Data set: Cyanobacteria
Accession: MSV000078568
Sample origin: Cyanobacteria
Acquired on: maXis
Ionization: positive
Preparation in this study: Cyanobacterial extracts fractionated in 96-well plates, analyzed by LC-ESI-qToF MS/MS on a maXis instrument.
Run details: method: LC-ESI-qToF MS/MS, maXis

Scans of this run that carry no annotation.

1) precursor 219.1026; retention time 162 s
[105.0672 (rel. 423); 132.0484 (rel. 416); 134.9550 (rel. 599); 140.9982 (rel. 460); 162.9703 (rel. 920); 171.1463 (rel. 489); 178.9425 (rel. 869); 179.0708 (rel. 431); 180.9828 (rel. 482); 217.1019 (rel. 1000)]

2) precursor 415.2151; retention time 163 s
[92.0289 (rel. 102); 179.1001 (rel. 96); 219.0972 (rel. 1000); 220.1017 (rel. 156); 221.1166 (rel. 156); 223.0941 (rel. 145); 232.0177 (rel. 131); 249.1203 (rel. 110); 335.1340 (rel. 108); 413.1939 (rel. 104)]

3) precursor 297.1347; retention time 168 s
[101.0034 (rel. 168); 179.0656 (rel. 116); 197.0924 (rel. 112); 219.0972 (rel. 1000); 220.0985 (rel. 143); 235.1603 (rel. 154); 279.1258 (rel. 176); 280.1210 (rel. 122); 295.1108 (rel. 255); 295.1542 (rel. 112)]

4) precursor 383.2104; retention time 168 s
[157.0579 (rel. 93); 163.1074 (rel. 205); 185.1128 (rel. 1000); 234.1846 (rel. 103); 251.1209 (rel. 180); 258.0997 (rel. 103); 265.0396 (rel. 108); 271.0876 (rel. 99); 367.1599 (rel. 98); 381.1861 (rel. 158)]

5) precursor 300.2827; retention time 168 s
[139.0764 (rel. 486); 140.1409 (rel. 857); 162.9707 (rel. 678); 187.1455 (rel. 486); 219.0984 (rel. 607); 220.1020 (rel. 943); 221.1067 (rel. 628); 223.0886 (rel. 1000); 240.9844 (rel. 950); 257.2412 (rel. 528)]

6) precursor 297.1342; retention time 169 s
[94.0736 (rel. 72); 101.0045 (rel. 93); 126.0258 (rel. 82); 139.0106 (rel. 72); 219.0974 (rel. 1000); 220.1010 (rel. 163); 222.0143 (rel. 73); 237.1064 (rel. 108); 254.0704 (rel. 73); 295.1490 (rel. 179)]

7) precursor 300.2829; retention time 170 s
[140.1440 (rel. 909); 153.0889 (rel. 935); 155.1108 (rel. 750); 162.0353 (rel. 843); 213.1331 (rel. 711); 220.0984 (rel. 711); 240.9902 (rel. 895); 254.0768 (rel. 737); 283.1703 (rel. 737); 298.1318 (rel. 1000)]

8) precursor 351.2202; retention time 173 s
[88.0312 (rel. 341); 191.0641 (rel. 307); 195.0990 (rel. 341); 257.1274 (rel. 534); 269.1118 (rel. 312); 270.1577 (rel. 301); 281.0610 (rel. 335); 291.1207 (rel. 506); 293.1369 (rel. 296); 349.1961 (rel. 1000)]

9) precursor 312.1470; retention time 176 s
[110.1468 (rel. 667); 147.1159 (rel. 1000); 151.0870 (rel. 753); 151.1090 (rel. 624); 159.0848 (rel. 613); 209.0885 (rel. 613); 237.1103 (rel. 1000); 263.0377 (rel. 688); 267.1207 (rel. 624); 293.2058 (rel. 688)]

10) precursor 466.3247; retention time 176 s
[209.1306 (rel. 179); 211.1476 (rel. 150); 213.1625 (rel. 155); 337.2521 (rel. 302); 338.2536 (rel. 229); 412.2842 (rel. 1000); 413.2839 (rel. 462); 430.2910 (rel. 541); 431.2947 (rel. 197); 448.3043 (rel. 192)]

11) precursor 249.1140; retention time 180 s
[70.8927 (rel. 970); 111.0406 (rel. 1000); 159.0792 (rel. 955); 164.9698 (rel. 851); 165.0669 (rel. 880); 172.1243 (rel. 910); 203.1445 (rel. 821); 219.1002 (rel. 821); 231.1306 (rel. 821); 247.0909 (rel. 1000)]

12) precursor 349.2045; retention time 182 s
[109.0994 (rel. 507); 119.0876 (rel. 478); 152.0524 (rel. 587); 177.0903 (rel. 435); 180.0792 (rel. 435); 231.1290 (rel. 478); 245.1501 (rel. 471); 333.1698 (rel. 797); 347.1766 (rel. 1000); 347.2549 (rel. 681)]
